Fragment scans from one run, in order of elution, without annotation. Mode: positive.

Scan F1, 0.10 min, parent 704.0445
• 644.0120  100
• 645.0110  12
• 602.0247  10
• 646.0170  5
• 685.9731  5

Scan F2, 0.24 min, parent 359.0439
• 269.0491  100
• 359.0430  67
• 301.0383  45
• 199.9905  36
• 204.0245  28
• 132.0040  21
• 255.0334  21
• 257.0476  19
• 146.0193  11
• 315.0536  10
• 270.0518  9
• 126.9738  8
• 243.0330  7
• 226.0067  7
• 283.0280  6
• 189.0628  6
• 287.0604  6
• 302.0401  5

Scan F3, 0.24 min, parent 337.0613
• 337.0616  100
• 279.0562  61
• 204.0247  55
• 132.0033  39
• 146.0187  29
• 203.0764  29
• 178.0090  20
• 175.0453  20
• 233.0506  16
• 261.0467  12
• 160.0340  11
• 221.0505  9
• 247.0653  8
• 162.0511  8
• 217.0547  8
• 138.0539  8
• 189.0623  7
• 182.0426  6

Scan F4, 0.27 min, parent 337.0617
• 337.0618  100
• 279.0566  74
• 204.0245  71
• 132.0034  49
• 146.0196  38
• 203.0769  36
• 175.0455  24
• 178.0092  22
• 233.0509  21
• 138.0527  13
• 261.0474  11
• 160.0342  11
• 221.0512  10
• 217.0562  9
• 235.0672  9
• 189.0609  8
• 221.0877  7
• 247.0651  6

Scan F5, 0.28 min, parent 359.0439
• 269.0488  100
• 359.0422  47
• 301.0379  41
• 132.0038  31
• 204.0243  31
• 199.9910  29
• 146.0202  20
• 255.0349  18
• 257.0510  15
• 175.0448  11
• 315.0551  10
• 270.0516  10
• 226.0066  7
• 287.0595  7
• 302.0418  6
• 243.0324  5
• 134.0198  5
• 283.0270  5

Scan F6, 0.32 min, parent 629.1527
• 337.0617  100
• 338.0663  15
• 315.0794  10
• 331.0472  5
• 160.0606  5
• 204.0249  5
• 339.0663  3
• 247.0659  3

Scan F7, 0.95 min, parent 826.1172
• 622.0286  100
• 188.0703  34
• 623.0305  15
• 205.0974  12
• 189.0731  3

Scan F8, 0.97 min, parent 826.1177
• 622.0276  100
• 188.0705  32
• 623.0346  14
• 205.0965  13
• 189.0737  4

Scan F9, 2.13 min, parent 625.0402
• 622.0291  100
• 623.0321  18
• 540.0065  11
• 477.9904  4
• 558.0175  4

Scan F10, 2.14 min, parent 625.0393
• 622.0286  100
• 623.0315  18
• 540.0062  11
• 477.9907  4
• 558.0164  3

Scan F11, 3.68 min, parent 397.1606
• 397.1597  100
• 361.1832  8
• 234.1512  2
• 115.9597  2
• 250.1796  2

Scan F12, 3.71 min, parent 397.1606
• 397.1602  100
• 361.1868  7

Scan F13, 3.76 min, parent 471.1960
• 471.1984  100
• 156.0763  11
• 435.2228  8
• 353.0920  7
• 156.0115  6
• 108.0464  5
• 318.0617  3
• 113.0226  3
• 436.2257  3
• 469.2522  3
• 218.0214  3
• 254.1038  2
• 286.0906  2
• 450.2400  2

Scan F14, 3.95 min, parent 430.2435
• 216.1224  100
• 159.0642  23
• 115.0378  21
• 430.2388  18
• 217.1322  13
• 99.0458  12
• 102.0934  9
• 84.0813  6
• 242.1368  6
• 246.1930  5

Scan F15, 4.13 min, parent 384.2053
• 205.1309  100
• 178.1199  23
• 183.1488  14
• 156.1390  6
• 206.1351  5
• 384.2057  4
• 184.1523  4
• 196.1305  3

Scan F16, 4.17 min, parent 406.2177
• 406.2165  100
• 246.1850  35
• 259.0876  8
• 205.1310  6
• 89.0603  5
• 233.0714  5

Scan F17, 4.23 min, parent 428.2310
• 428.2314  100
• 425.7225  7
• 133.0852  6
• 425.2107  4
• 233.0687  4
• 177.1088  4

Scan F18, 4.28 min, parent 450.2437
• 450.2431  100
• 447.2380  11
• 133.0850  9
• 233.0706  4
• 447.7414  4
• 425.7263  3
• 305.1971  3
• 272.2035  3
• 331.2132  3
• 425.2156  3

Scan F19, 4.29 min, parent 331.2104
• 331.2095  100
• 255.1141  12
• 329.1947  7
• 210.0899  3
• 243.1603  3
• 227.1185  2
• 217.0802  2
• 213.1052  2
• 211.0608  2
• 227.0844  2
• 83.0864  2

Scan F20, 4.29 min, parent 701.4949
• 701.4911  100
• 644.0093  33
• 645.0061  5

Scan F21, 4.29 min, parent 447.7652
• 133.0871  100
• 445.2006  92
• 221.1398  66
• 177.1119  54
• 283.1603  53
• 286.1792  50
• 341.2413  50

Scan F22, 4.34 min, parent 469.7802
• 89.0610  100
• 133.0847  50
• 468.2591  45
• 262.1247  33
• 373.1167  33

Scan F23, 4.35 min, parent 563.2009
• 563.1989  100
• 527.2227  16
• 389.2331  6
• 204.9431  3

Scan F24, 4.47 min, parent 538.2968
• 538.2976  100
• 535.2800  4
• 133.0846  4
• 89.0617  3
• 144.0794  2
• 536.2793  2
• 87.0488  2
• 337.0971  2
• 250.1772  2

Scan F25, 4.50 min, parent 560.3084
• 560.3088  100
• 387.2135  13
• 557.2941  3
• 133.0847  3
• 199.0211  2
• 89.0603  2
• 347.2225  2
• 329.2153  2
• 217.0339  2

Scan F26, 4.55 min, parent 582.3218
• 582.3228  100
• 579.3250  6
• 237.1196  3
• 144.0769  3

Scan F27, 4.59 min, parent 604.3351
• 604.3361  100
• 601.8304  7
• 133.0839  4
• 144.0735  4

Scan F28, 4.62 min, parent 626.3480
• 623.0318  100
• 624.0330  29
• 626.3473  16
• 541.0091  8
• 622.0310  5
• 478.9936  4

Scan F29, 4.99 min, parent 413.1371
• 142.9387  100
• 253.1932  27
• 213.1622  18
• 197.1338  12
• 254.1991  10
• 157.1007  10
• 171.1179  7
• 200.1538  7
• 225.1657  6
• 144.9349  6
• 198.1362  6
• 199.1426  5
• 271.2044  5
• 342.8759  5
• 133.1028  5
• 159.1128  5
• 211.1505  5
• 214.1747  4

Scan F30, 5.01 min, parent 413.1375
• 142.9383  100
• 253.1954  19
• 197.1330  17
• 213.1663  11
• 254.1973  9
• 145.1050  7
• 97.0688  7
• 198.1338  6
• 260.1320  6

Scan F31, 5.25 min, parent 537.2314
• 359.2584  100
• 360.2567  18
• 535.2894  14
• 445.1619  6
• 473.1914  6
• 361.2623  5

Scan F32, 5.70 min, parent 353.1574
• 353.1560  100
• 81.0715  7
• 107.0849  5
• 119.0876  5

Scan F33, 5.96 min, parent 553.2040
• 377.1693  100
• 553.2014  64
• 221.0059  16
• 378.1764  15
• 331.1645  9
• 507.1962  8
• 379.1757  7
• 371.1812  6
• 343.2274  6
• 116.9942  5
• 332.1673  4
• 295.1489  4
• 487.1924  4

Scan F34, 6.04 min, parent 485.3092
• 485.3113  100
• 483.2903  20

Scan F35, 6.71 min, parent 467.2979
• 467.2987  100
• 465.2866  11
• 223.0882  5
• 191.0697  5

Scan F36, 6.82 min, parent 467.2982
• 467.2997  100
• 465.2866  21
• 56.7142  5

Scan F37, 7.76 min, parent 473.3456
• 473.3439  100
• 140.0381  29
• 95.0862  4
• 80.9501  4
• 121.1036  4
• 321.2405  4

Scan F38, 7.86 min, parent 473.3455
• 473.3435  100
• 343.2197  7
• 140.0402  5
• 135.1649  5

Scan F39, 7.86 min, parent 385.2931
• 385.2925  100
• 297.2796  25
• 298.2844  9
• 324.3303  5
• 355.2130  3
• 325.3278  3
• 327.1877  3

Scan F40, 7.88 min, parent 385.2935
• 385.2931  100
• 297.2797  30
• 324.3298  7
• 80.9493  5
• 298.2784  5

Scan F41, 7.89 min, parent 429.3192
• 429.3184  100
• 427.2081  19
• 311.2943  13
• 123.1155  6
• 315.1917  5

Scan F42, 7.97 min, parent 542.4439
• 283.2625  100
• 215.1281  78
• 542.4448  34
• 284.2657  19
• 216.1336  15
• 425.2923  5
• 285.2684  4
• 308.7626  3
• 97.1025  3
• 81.0714  3
• 311.2978  3
• 343.2184  3

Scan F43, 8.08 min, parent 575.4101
• 575.4108  100
• 343.2231  5
• 573.3806  2
• 97.0642  2

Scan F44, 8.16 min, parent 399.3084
• 399.3076  100
• 311.2947  45
• 343.2239  9
• 312.2974  6
• 123.1163  4

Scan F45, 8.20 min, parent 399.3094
• 311.2966  100
• 399.3070  31
• 312.2979  22
• 343.2252  7
• 304.1883  4
• 71.0853  4
• 283.2636  4

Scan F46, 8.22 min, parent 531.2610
• 531.2615  100
• 375.1767  7
• 361.2328  4
• 319.1098  2
• 376.1812  2
• 320.1190  2
• 123.0412  2
• 223.0928  2
• 211.0932  2
• 209.0829  2
• 528.3291  2
• 529.2814  2

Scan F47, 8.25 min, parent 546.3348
• 375.1708  100
• 431.2338  35
• 509.2826  25
• 319.1119  20
• 376.1758  20
• 263.0469  10
• 487.2991  10
• 432.2356  10
• 510.2749  5
• 264.0479  5
• 393.1796  5

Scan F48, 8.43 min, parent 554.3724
• 554.3724  100
• 551.6312  42
• 552.6365  9
• 201.1135  8
• 311.2954  6
• 515.3342  4
• 441.2274  3
• 107.9706  3
• 550.6260  3

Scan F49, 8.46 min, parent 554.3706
• 554.3711  100
• 551.6314  44
• 311.2947  18
• 201.1127  14
• 552.6457  6
• 550.6306  6
• 312.2933  5
• 181.0808  4
• 109.0643  4
• 80.9470  3
• 551.5487  3
• 340.3258  3

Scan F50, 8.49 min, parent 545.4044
• 545.4022  100
• 283.2681  6
• 485.2562  6
• 254.8240  5
• 331.2081  4
• 447.2901  4

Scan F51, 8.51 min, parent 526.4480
• 283.2640  100
• 199.1325  83
• 284.2662  31
• 523.6026  18
• 200.1394  12
• 526.4517  11
• 524.6021  8
• 135.0031  6
• 109.1006  6

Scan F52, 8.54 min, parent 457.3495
• 457.3494  100
• 343.2220  14
• 398.2597  11
• 345.2417  6
• 111.0454  4
• 263.2371  4

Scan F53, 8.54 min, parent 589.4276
• 589.4286  100
• 587.5444  7
• 558.0244  4
• 345.2413  4

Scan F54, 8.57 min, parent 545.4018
• 545.4020  100
• 511.3432  3
• 123.0418  3
• 345.2419  3

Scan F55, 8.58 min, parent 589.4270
• 589.4298  100
• 587.5489  14
• 529.2814  5
• 587.4290  5
• 154.0302  5
• 558.0040  5

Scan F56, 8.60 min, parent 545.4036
• 545.4017  100
• 193.0862  6
• 254.8259  6
• 283.2638  5
• 311.2964  5

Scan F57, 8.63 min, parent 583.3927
• 583.3930  100
• 221.1134  5
• 581.3405  4
• 409.1729  4
• 206.8927  4
• 558.0159  4

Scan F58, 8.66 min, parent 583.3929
• 583.3937  100
• 581.3691  6
• 82.9440  3
• 123.0770  2
• 252.1033  2

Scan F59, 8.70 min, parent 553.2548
• 550.6297  100
• 553.2549  68
• 551.6327  39
• 419.1828  4

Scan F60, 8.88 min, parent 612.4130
• 612.4127  100
• 283.2650  20
• 609.3351  20
• 301.2112  11
• 123.0427  10
• 610.3454  10
• 137.0562  9
• 181.0840  8
• 140.0681  7
• 284.2672  7
• 211.0922  6
• 80.9490  6
• 237.1047  6
• 255.1185  6
• 610.4385  5
• 267.1206  5
• 253.1101  5
• 239.0869  5

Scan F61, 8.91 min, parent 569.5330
• 569.5334  100
• 551.5217  15
• 552.5249  9
• 317.2507  8
• 113.0798  5
• 567.3704  4
• 99.0626  4
• 331.3047  4
• 117.0729  3
• 117.0375  3
• 131.0889  3
• 311.2958  3
• 123.0425  3
• 295.2821  3
• 313.2910  3
• 553.5264  2
• 318.2520  2
• 299.2376  2

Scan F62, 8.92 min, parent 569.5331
• 569.5315  100
• 551.5231  15
• 552.5246  8
• 317.2496  7
• 567.3541  6
• 535.3384  6
• 123.0425  5
• 117.0357  4
• 121.0669  4
• 566.6183  4
• 567.6288  3
• 311.1507  3
• 331.3010  3
• 197.0747  3
• 113.0773  3
• 296.2845  3
• 127.0933  3
• 131.0910  3

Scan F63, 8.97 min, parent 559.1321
• 559.1332  100
• 357.0686  4
• 301.0568  3
• 223.0635  3
• 225.0580  3
• 356.0748  3
• 225.0431  2
• 283.0518  2
• 300.0631  2
• 281.0534  2
• 224.0641  2
• 226.0448  2
• 227.0448  2
• 207.0299  2
• 299.0606  2
• 268.9949  1
• 358.0697  1
• 123.0420  1

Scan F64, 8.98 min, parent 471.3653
• 471.3662  100
• 209.0812  6

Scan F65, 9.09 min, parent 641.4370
• 641.4330  100
• 283.2622  20
• 311.2957  17
• 284.2682  5
• 638.6002  5
• 227.1327  3
• 638.4547  3

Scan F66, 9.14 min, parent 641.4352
• 641.4347  100
• 283.2625  17
• 311.2948  8
• 639.6119  4
• 284.2665  3
• 638.6068  3
• 312.2899  2
• 267.1180  2
• 211.0971  2

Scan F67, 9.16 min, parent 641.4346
• 641.4357  100
• 283.2629  26
• 311.2964  12
• 284.2649  8
• 638.6099  7
• 312.2975  6
• 639.6116  5
• 607.3973  4
• 80.9495  4
• 639.4141  4

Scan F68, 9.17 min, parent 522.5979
• 522.5975  100
• 123.0418  4

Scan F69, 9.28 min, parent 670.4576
• 670.4551  100
• 311.2939  20
• 312.2962  13
• 197.0816  8
• 283.2626  7
• 284.2709  6
• 667.6432  5

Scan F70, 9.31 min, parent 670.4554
• 670.4539  100
• 311.2961  9
• 283.2661  6
• 80.9475  4
• 407.1990  4
• 667.6363  4
• 312.2973  3
• 399.1958  3
• 368.3300  3

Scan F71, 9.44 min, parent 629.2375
• 331.1042  100
• 343.1058  25
• 332.1068  14
• 344.1075  7
• 627.4487  5

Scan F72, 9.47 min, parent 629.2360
• 331.1053  100
• 332.1065  39
• 343.1035  38
• 344.1104  9
• 627.4615  8
• 299.1209  6

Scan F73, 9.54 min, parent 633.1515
• 633.1500  100
• 357.0685  13
• 356.0718  7
• 355.0698  6
• 223.0625  6
• 225.0607  4
• 301.0588  3
• 358.0682  3
• 299.0607  3
• 73.0485  3
• 285.0118  3
• 361.0245  3
• 300.0633  2
• 283.0498  2
• 373.0934  2
• 281.0499  2
• 149.0461  2
• 224.0613  2

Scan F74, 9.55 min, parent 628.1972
• 355.0714  100
• 223.0639  51
• 356.0704  33
• 299.0624  33
• 285.0107  27
• 225.0450  22
• 371.1017  22
• 281.0523  20
• 357.0688  17
• 359.0302  17
• 267.0010  17
• 341.0181  12
• 224.0665  10
• 300.0629  9
• 73.0474  8
• 286.0096  8
• 207.0331  8
• 373.0925  8

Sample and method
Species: Homo sapiens
Instrument: maXis
Preparation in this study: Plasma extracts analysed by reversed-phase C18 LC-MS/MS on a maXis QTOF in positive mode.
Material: blood plasma
Method: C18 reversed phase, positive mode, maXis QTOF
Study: ONR - Human-Plasma - QTOF
Accession: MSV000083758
